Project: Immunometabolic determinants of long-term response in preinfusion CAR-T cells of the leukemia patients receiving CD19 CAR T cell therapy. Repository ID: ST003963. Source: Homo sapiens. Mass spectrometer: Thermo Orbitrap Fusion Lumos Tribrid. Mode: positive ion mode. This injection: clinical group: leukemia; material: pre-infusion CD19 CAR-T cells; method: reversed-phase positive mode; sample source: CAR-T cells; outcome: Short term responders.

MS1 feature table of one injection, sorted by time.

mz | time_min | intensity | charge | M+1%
124.0757 | 3.22 | 8.1e5 | - | -
113.0345 | 3.22 | 8.0e5 | - | -
413.1233 | 3.22 | 3.1e5 | - | -
419.1403 | 3.22 | 2.4e5 | - | -
258.0553 | 3.22 | 2.0e5 | - | -
419.0932 | 3.22 | 1.9e5 | - | -
600.2077 | 3.22 | 1.9e5 | - | -
411.0851 | 3.22 | 1.8e5 | - | -
182.9619 | 3.22 | 1.8e5 | - | -
141.1022 | 3.22 | 1.5e5 | - | -
139.0501 | 3.23 | 4.5e5 | - | -
142.0863 | 3.23 | 4.0e5 | - | -
242.0111 | 3.23 | 1.7e5 | - | -
202.0886 | 3.24 | 1.7e5 | - | -
153.0546 | 3.25 | 3.0e5 | - | -
140.0706 | 3.25 | 1.7e5 | - | -
137.1324 | 3.26 | 1.3e6 | - | -
131.0523 | 3.26 | 4.0e5 | - | -
178.2855 | 3.26 | 3.5e5 | - | -
139.9821 | 3.27 | 7.3e5 | - | -
160.1161 | 3.27 | 2.0e5 | - | -
148.0394 | 3.27 | 1.6e5 | - | -
225.0671 | 3.28 | 2.2e5 | - | -
282.2216 | 3.29 | 1.8e5 | - | -
116.9661 | 3.30 | 8.3e5 | - | -
102.9702 | 3.30 | 4.0e5 | - | -
137.1324 | 3.31 | 1.1e6 | - | -
118.9426 | 3.31 | 9.7e5 | - | -
355.0441 | 3.32 | 1.5e5 | - | -
144.0656 | 3.33 | 3.8e5 | - | -
135.9452 | 3.38 | 1.1e6 | - | -
114.0549 | 3.40 | 6.2e5 | - | -
374.0809 | 3.40 | 4.9e5 | - | -
138.0660 | 3.41 | 1.5e5 | - | -
118.9426 | 3.42 | 8.1e5 | - | -
113.1072 | 3.43 | 6.4e5 | - | -
334.1025 | 3.43 | 4.4e5 | 2 | 27
135.9453 | 3.44 | 1.1e6 | - | -
667.1977 | 3.44 | 2.3e5 | - | -
184.9695 | 3.45 | 2.3e5 | - | -
176.0918 | 3.45 | 1.6e5 | - | -
124.0393 | 3.47 | 6.4e5 | - | -
447.1180 | 3.49 | 5.2e5 | - | -
371.0736 | 3.50 | 5.2e5 | - | -
134.9868 | 3.50 | 2.2e5 | - | -
229.0192 | 3.50 | 1.6e5 | - | -
118.9426 | 3.51 | 9.9e5 | - | -
113.0345 | 3.52 | 8.6e5 | - | -
124.0393 | 3.52 | 6.8e5 | - | -
371.0656 | 3.52 | 2.1e5 | - | -
357.0478 | 3.52 | 2.0e5 | - | -
108.0443 | 3.52 | 1.6e5 | - | -
355.0500 | 3.52 | 1.6e5 | - | -
283.2631 | 3.52 | 1.5e5 | - | -
153.1274 | 3.53 | 1.2e6 | - | -
130.0498 | 3.53 | 6.8e5 | - | -
329.0053 | 3.53 | 6.2e5 | - | -
113.9636 | 3.53 | 5.7e5 | - | -
176.9807 | 3.53 | 1.5e5 | - | -
113.1072 | 3.54 | 6.3e5 | - | -
131.0523 | 3.54 | 4.1e5 | - | -
229.0016 | 3.55 | 7.3e5 | - | -
299.0795 | 3.56 | 1.2e6 | 1 | 15
371.1236 | 3.56 | 4.7e5 | - | -
137.1324 | 3.57 | 1.3e6 | - | -
124.0393 | 3.57 | 7.1e5 | - | -
178.2830 | 3.57 | 4.0e5 | - | -
114.0913 | 3.57 | 1.8e5 | - | -
130.0498 | 3.58 | 7.2e5 | - | -
125.0363 | 3.58 | 6.0e5 | - | -
126.0549 | 3.58 | 5.3e5 | - | -
106.9919 | 3.59 | 2.2e5 | - | -
207.0316 | 3.59 | 2.1e5 | - | -
118.9426 | 3.60 | 9.3e5 | - | -
122.0964 | 3.60 | 5.8e5 | - | -
308.0820 | 3.61 | 3.7e5 | - | -
613.1591 | 3.63 | 8.2e5 | 1 | 25
135.9453 | 3.64 | 1.1e6 | - | -
484.1169 | 3.64 | 1.7e5 | - | -
257.2474 | 3.65 | 1.5e5 | - | -
116.9661 | 3.66 | 7.4e5 | - | -
355.0440 | 3.66 | 1.6e5 | - | -
137.1324 | 3.68 | 1.2e6 | - | -
520.1394 | 3.68 | 5.0e5 | - | -
473.4416 | 3.68 | 2.7e5 | 1 | 47
127.0389 | 3.69 | 6.6e5 | - | -
371.1290 | 3.69 | 5.6e5 | - | -
129.0546 | 3.69 | 2.2e5 | - | -
228.0218 | 3.69 | 1.8e5 | - | -
355.0959 | 3.69 | 1.6e5 | - | -
115.0865 | 3.70 | 5.2e5 | - | -
593.1577 | 3.70 | 2.7e5 | - | -
371.0657 | 3.70 | 1.7e5 | - | -
138.0661 | 3.70 | 1.7e5 | - | -
375.0955 | 3.71 | 8.9e5 | - | -
115.1117 | 3.71 | 2.5e5 | - | -
118.9426 | 3.72 | 8.6e5 | - | -
114.0549 | 3.72 | 5.4e5 | - | -
113.1072 | 3.73 | 6.0e5 | - | -
125.0363 | 3.73 | 6.0e5 | - | -
116.9661 | 3.74 | 7.1e5 | - | -
131.0523 | 3.75 | 4.1e5 | - | -
235.1694 | 3.75 | 4.0e5 | - | -
127.0753 | 3.75 | 3.0e5 | - | -
255.2319 | 3.75 | 2.0e5 | - | -
129.0658 | 3.76 | 5.7e5 | - | -
473.4448 | 3.76 | 2.5e5 | - | -
135.9453 | 3.77 | 1.2e6 | - | -
124.0586 | 3.78 | 1.5e5 | - | -
283.0305 | 3.79 | 1.1e6 | - | -
285.0273 | 3.79 | 1.6e5 | - | -
285.0097 | 3.80 | 8.7e5 | - | -
118.9426 | 3.80 | 8.2e5 | - | -
286.9890 | 3.80 | 2.9e5 | - | -
179.0704 | 3.82 | 1.6e5 | - | -
130.0498 | 3.83 | 6.8e5 | - | -
355.0499 | 3.83 | 1.5e5 | - | -
145.0680 | 3.85 | 5.7e5 | - | -
153.9559 | 3.85 | 2.0e5 | - | -
221.0845 | 3.85 | 1.5e5 | - | -
135.9453 | 3.87 | 1.3e6 | - | -
118.9426 | 3.87 | 8.4e5 | - | -
124.0393 | 3.87 | 6.8e5 | - | -
107.9504 | 3.87 | 3.1e5 | - | -
131.0522 | 3.88 | 4.3e5 | - | -
137.1324 | 3.90 | 1.3e6 | - | -
163.9402 | 3.91 | 1.0e6 | - | -
113.0345 | 3.91 | 9.0e5 | - | -
126.0549 | 3.91 | 5.4e5 | - | -
268.9784 | 3.92 | 9.0e5 | - | -
213.9226 | 3.92 | 2.8e5 | - | -
355.0958 | 3.92 | 1.5e5 | - | -
127.0389 | 3.93 | 6.7e5 | 1 | 12
114.0549 | 3.93 | 5.2e5 | 1 | 15
135.9453 | 3.94 | 1.3e6 | - | -
118.9426 | 3.94 | 8.0e5 | - | -
152.0473 | 3.94 | 2.8e5 | - | -
164.9480 | 3.94 | 2.2e5 | - | -
135.0747 | 3.94 | 1.5e5 | - | -
125.0363 | 3.95 | 6.5e5 | - | -
177.9562 | 3.95 | 2.4e5 | - | -
284.0990 | 3.96 | 1.1e6 | - | -
990.3496 | 3.96 | 7.0e5 | 2 | 67
334.1026 | 3.96 | 6.1e5 | 2 | 23
123.0804 | 3.96 | 5.4e5 | - | -
307.0442 | 3.96 | 4.4e5 | - | -
667.1979 | 3.96 | 4.1e5 | - | -
102.1277 | 3.96 | 4.0e5 | - | -
603.2621 | 3.96 | 2.1e5 | - | -
537.1681 | 3.97 | 6.4e5 | 1 | 30
194.1176 | 3.98 | 1.3e6 | - | -
389.1119 | 3.98 | 7.5e5 | 1 | 34
131.0523 | 3.98 | 4.0e5 | - | -
365.1127 | 3.98 | 3.2e5 | - | -
1069.3772 | 3.98 | 3.0e5 | 2 | 98
138.0549 | 3.98 | 2.9e5 | - | -
138.0427 | 3.98 | 2.8e5 | - | -
366.1331 | 3.98 | 2.1e5 | - | -
588.1103 | 3.98 | 2.1e5 | - | -
139.9632 | 3.98 | 1.5e5 | - | -
380.1121 | 3.99 | 9.8e5 | 1 | 10
186.9564 | 3.99 | 5.7e5 | - | -
182.9853 | 3.99 | 5.2e5 | - | -
108.0807 | 3.99 | 4.6e5 | - | -
166.1568 | 3.99 | 4.6e5 | - | -
139.0501 | 3.99 | 4.0e5 | - | -
121.1576 | 3.99 | 3.3e5 | - | -
178.2858 | 3.99 | 2.8e5 | - | -
156.1383 | 4.00 | 3.0e5 | - | -
131.0814 | 4.00 | 2.6e5 | - | -
139.0865 | 4.00 | 1.6e5 | - | -
218.1387 | 4.02 | 1.3e6 | 1 | 13
354.5284 | 4.02 | 4.5e5 | 3 | 42
488.2351 | 4.03 | 7.1e5 | 1 | 25
127.0865 | 4.03 | 4.7e5 | - | -
150.0142 | 4.03 | 1.8e5 | - | -
236.9389 | 4.03 | 1.5e5 | - | -
132.0035 | 4.04 | 2.2e5 | - | -
124.0756 | 4.04 | 1.7e5 | - | -
148.0186 | 4.04 | 1.6e5 | - | -
102.0130 | 4.04 | 1.5e5 | - | -
176.9720 | 4.04 | 1.5e5 | - | -
152.0707 | 4.04 | 4.8e5 | - | -
188.0919 | 4.04 | 4.1e5 | - | -
150.0914 | 4.05 | 4.1e5 | - | -
136.0756 | 4.05 | 2.3e5 | - | -
158.0028 | 4.06 | 1.0e6 | - | -
128.9507 | 4.06 | 4.7e5 | - | -
145.0353 | 4.06 | 3.5e5 | - | -
172.9771 | 4.06 | 2.0e5 | - | -
177.1475 | 4.06 | 1.8e5 | - | -
476.1887 | 4.07 | 2.5e5 | - | -
151.0965 | 4.07 | 2.2e5 | - | -
189.1234 | 4.07 | 1.8e5 | - | -
152.1070 | 4.07 | 1.5e5 | - | -
121.0887 | 4.08 | 6.4e5 | - | -
125.9862 | 4.08 | 4.3e5 | - | -
173.0784 | 4.08 | 3.0e5 | - | -
107.0727 | 4.08 | 1.7e5 | - | -
172.9563 | 4.08 | 1.6e5 | - | -
124.0391 | 4.10 | 5.1e5 | - | -
130.9664 | 4.10 | 2.5e5 | - | -
154.9902 | 4.11 | 2.8e5 | - | -
120.0237 | 4.11 | 2.5e5 | - | -
348.0704 | 4.11 | 2.0e5 | - | -
118.0863 | 4.12 | 1.4e6 | - | -
113.9636 | 4.12 | 1.3e6 | - | -
138.0912 | 4.12 | 7.1e5 | 1 | 8
708.1507 | 4.12 | 5.3e5 | 1 | 27
122.1027 | 4.12 | 4.2e5 | - | -
354.5792 | 4.12 | 3.3e5 | - | -
143.0396 | 4.12 | 2.5e5 | - | -
378.1330 | 4.12 | 2.2e5 | - | -
137.9872 | 4.12 | 1.6e5 | - | -
208.1332 | 4.12 | 1.5e5 | - | -
379.0982 | 4.13 | 1.5e5 | - | -
131.1178 | 4.14 | 1.3e6 | - | -
367.1501 | 4.14 | 3.4e5 | - | -
138.1362 | 4.15 | 2.1e5 | - | -
380.1486 | 4.17 | 7.3e5 | - | -
131.1178 | 4.18 | 1.4e6 | - | -
201.0699 | 4.18 | 7.5e5 | - | -
200.0613 | 4.18 | 7.1e5 | - | -
113.1072 | 4.18 | 6.7e5 | - | -
126.0549 | 4.18 | 6.0e5 | - | -
113.0345 | 4.18 | 5.6e5 | - | -
124.0393 | 4.18 | 5.4e5 | - | -
111.0552 | 4.18 | 3.7e5 | - | -
183.0846 | 4.19 | 7.2e5 | - | -
587.1826 | 4.19 | 6.0e5 | - | -
149.0790 | 4.19 | 5.9e5 | - | -
125.0709 | 4.19 | 3.7e5 | - | -
169.4381 | 4.19 | 2.3e5 | - | -
149.0596 | 4.19 | 2.3e5 | - | -
143.9968 | 4.19 | 2.0e5 | - | -
537.2019 | 4.20 | 1.4e6 | - | -
371.1190 | 4.20 | 1.4e6 | - | -
399.1181 | 4.20 | 1.2e6 | - | -
553.1724 | 4.20 | 8.4e5 | - | -
387.0915 | 4.20 | 8.0e5 | - | -
574.1484 | 4.20 | 8.0e5 | - | -
103.0497 | 4.20 | 7.7e5 | - | -
545.1951 | 4.20 | 7.1e5 | - | -
559.1836 | 4.20 | 5.8e5 | - | -
137.0789 | 4.20 | 5.2e5 | - | -
393.1013 | 4.20 | 4.9e5 | - | -
267.0144 | 4.20 | 4.3e5 | - | -
106.0732 | 4.20 | 4.2e5 | - | -
165.0743 | 4.20 | 3.2e5 | - | -
191.0897 | 4.20 | 3.1e5 | - | -
169.9772 | 4.20 | 2.7e5 | - | -
178.2841 | 4.21 | 1.1e6 | - | -
521.2239 | 4.21 | 6.7e5 | - | -
145.0841 | 4.21 | 5.0e5 | - | -
251.0421 | 4.21 | 4.9e5 | - | -
597.1383 | 4.21 | 4.8e5 | - | -
125.0362 | 4.22 | 5.3e5 | - | -
187.1078 | 4.22 | 2.7e5 | - | -
153.0659 | 4.22 | 1.6e5 | - | -
520.1396 | 4.24 | 1.7e5 | - | -
143.0815 | 4.25 | 8.1e5 | - | -
120.0236 | 4.25 | 1.8e5 | - | -
298.0826 | 4.25 | 1.6e5 | - | -
225.0430 | 4.25 | 1.5e5 | - | -
217.1047 | 4.26 | 6.5e5 | - | -
178.1226 | 4.26 | 4.1e5 | 1 | 14
240.1807 | 4.27 | 1.9e5 | - | -
231.0841 | 4.28 | 4.6e5 | - | -
209.1020 | 4.28 | 1.7e5 | - | -
131.1178 | 4.29 | 1.4e6 | 1 | 8
118.0862 | 4.29 | 1.4e6 | - | -
113.9636 | 4.29 | 9.8e5 | - | -
220.1180 | 4.29 | 5.8e5 | - | -
663.6881 | 4.29 | 3.7e5 | 3 | 117
129.0658 | 4.29 | 2.8e5 | - | -
242.1001 | 4.29 | 2.3e5 | - | -
136.1120 | 4.30 | 1.4e6 | 1 | 10
170.0811 | 4.30 | 2.8e5 | - | -
597.3053 | 4.30 | 1.9e5 | - | -
474.1733 | 4.31 | 3.0e5 | - | -
621.1939 | 4.31 | 2.0e5 | - | -
1246.1294 | 4.32 | 1.4e6 | 1 | 10
623.8199 | 4.32 | 1.3e6 | - | -
997.3057 | 4.32 | 1.2e6 | - | -
996.3036 | 4.32 | 8.8e5 | - | -
623.9451 | 4.32 | 8.1e5 | - | -
1251.1220 | 4.32 | 3.1e5 | 2 | 109
1250.8731 | 4.32 | 2.9e5 | 1 | 78
710.3604 | 4.32 | 2.0e5 | - | -
1001.3009 | 4.32 | 1.9e5 | - | -
714.3615 | 4.32 | 1.8e5 | - | -
1257.1245 | 4.32 | 1.6e5 | - | -
718.0808 | 4.33 | 9.2e5 | - | -
113.9636 | 4.33 | 8.5e5 | - | -
718.3672 | 4.33 | 7.2e5 | - | -
718.5097 | 4.33 | 4.8e5 | - | -
1245.1276 | 4.33 | 4.8e5 | - | -
222.1490 | 4.33 | 2.7e5 | - | -
697.0726 | 4.33 | 2.6e5 | - | -
1005.5055 | 4.33 | 2.3e5 | - | -
697.5021 | 4.33 | 2.0e5 | - | -
697.2130 | 4.33 | 1.9e5 | - | -
709.9324 | 4.33 | 1.7e5 | - | -
718.2238 | 4.34 | 1.0e6 | - | -
717.9372 | 4.34 | 1.0e6 | - | -
723.9419 | 4.34 | 9.4e5 | - | -
723.7981 | 4.34 | 8.4e5 | - | -
724.0846 | 4.34 | 7.3e5 | - | -
844.4298 | 4.34 | 5.5e5 | - | -
628.3211 | 4.34 | 5.2e5 | 2 | 62
633.8254 | 4.34 | 5.0e5 | - | -
628.4466 | 4.34 | 4.9e5 | - | -
724.3709 | 4.34 | 4.9e5 | - | -
837.4246 | 4.34 | 4.6e5 | 3 | 131
628.5722 | 4.34 | 3.8e5 | - | -
837.2568 | 4.34 | 3.3e5 | 3 | 187
143.0396 | 4.34 | 3.2e5 | - | -
724.5148 | 4.34 | 3.1e5 | - | -
844.7643 | 4.34 | 2.9e5 | - | -
716.7891 | 4.34 | 2.5e5 | - | -
721.6521 | 4.34 | 2.4e5 | - | -
718.6528 | 4.34 | 2.3e5 | - | -
1255.6287 | 4.34 | 2.3e5 | 1 | 78
1012.9131 | 4.34 | 2.2e5 | - | -
697.3572 | 4.34 | 2.1e5 | - | -
1004.7080 | 4.34 | 2.1e5 | 1 | 56
714.5036 | 4.34 | 1.9e5 | - | -
1005.1086 | 4.34 | 1.8e5 | - | -
724.2277 | 4.35 | 5.9e5 | - | -
628.6975 | 4.35 | 4.6e5 | - | -
633.7005 | 4.35 | 4.0e5 | - | -
633.5750 | 4.35 | 4.0e5 | - | -
844.2624 | 4.35 | 3.8e5 | 3 | 144
723.6545 | 4.35 | 3.7e5 | - | -
717.7936 | 4.35 | 3.5e5 | - | -
633.4499 | 4.35 | 3.4e5 | 2 | 62
1013.3147 | 4.35 | 2.8e5 | - | -
1013.5166 | 4.35 | 2.2e5 | - | -
1004.9086 | 4.35 | 2.0e5 | - | -
131.1178 | 4.36 | 1.2e6 | - | -
179.0897 | 4.36 | 8.2e5 | - | -
125.9862 | 4.36 | 5.2e5 | - | -
133.0840 | 4.36 | 4.7e5 | - | -
1013.1131 | 4.36 | 2.7e5 | - | -
721.7940 | 4.36 | 2.0e5 | - | -
844.0946 | 4.36 | 1.7e5 | 1 | 82
695.3493 | 4.37 | 1.2e6 | 2 | 42
556.4807 | 4.37 | 9.2e5 | - | -
556.6811 | 4.37 | 8.2e5 | - | -
556.8817 | 4.37 | 3.9e5 | - | -
557.0826 | 4.37 | 3.8e5 | - | -
695.0986 | 4.37 | 9.2e5 | 2 | 90
991.9128 | 4.37 | 6.9e5 | - | -
990.9105 | 4.37 | 3.8e5 | - | -
298.0971 | 4.37 | 3.6e5 | - | -
926.4616 | 4.37 | 3.4e5 | 3 | 146
194.1176 | 4.37 | 1.9e5 | - | -
620.1988 | 4.38 | 1.5e6 | - | -
708.0820 | 4.38 | 1.4e6 | 1 | 37
991.3117 | 4.38 | 1.2e6 | 1 | 11
708.9408 | 4.38 | 1.2e6 | - | -
991.5123 | 4.38 | 9.6e5 | - | -
1238.8870 | 4.38 | 8.7e5 | 1 | 25
991.1115 | 4.38 | 7.9e5 | 1 | 36
825.9272 | 4.38 | 7.8e5 | - | -
619.6975 | 4.38 | 7.4e5 | - | -
826.9298 | 4.38 | 7.4e5 | - | -
991.7127 | 4.38 | 7.4e5 | - | -
620.4493 | 4.38 | 6.2e5 | - | -
1239.3879 | 4.38 | 6.0e5 | - | -
1238.6363 | 4.38 | 5.9e5 | 2 | 131
556.2801 | 4.38 | 5.6e5 | - | -
551.1770 | 4.38 | 4.5e5 | - | -
620.5745 | 4.38 | 3.6e5 | - | -
1238.3860 | 4.38 | 2.2e5 | - | -
551.0657 | 4.38 | 1.9e5 | 3 | 138
173.1284 | 4.39 | 5.5e5 | - | -
714.2255 | 4.39 | 4.4e5 | - | -
625.1979 | 4.39 | 3.2e5 | - | -
625.0746 | 4.39 | 2.2e5 | - | -
1244.3831 | 4.39 | 1.5e5 | 2 | 105
131.1178 | 4.40 | 1.2e6 | - | -
720.2321 | 4.40 | 2.6e5 | - | -
624.9507 | 4.40 | 1.9e5 | - | -
138.0912 | 4.40 | 1.5e5 | - | -
833.0982 | 4.41 | 2.5e5 | 3 | 106
180.1020 | 4.41 | 2.1e5 | - | -
720.0866 | 4.41 | 2.1e5 | - | -
630.3289 | 4.42 | 2.1e5 | - | -
157.0834 | 4.42 | 2.1e5 | - | -
621.9456 | 4.43 | 1.4e6 | - | -
131.1178 | 4.43 | 1.3e6 | - | -
239.1490 | 4.43 | 1.2e6 | - | -
707.5043 | 4.43 | 3.8e5 | - | -
703.6452 | 4.43 | 2.7e5 | - | -
1253.1240 | 4.43 | 2.5e5 | - | -
719.9461 | 4.43 | 2.4e5 | - | -
261.1311 | 4.43 | 2.3e5 | - | -
699.9309 | 4.43 | 2.0e5 | - | -
256.1755 | 4.43 | 2.0e5 | - | -
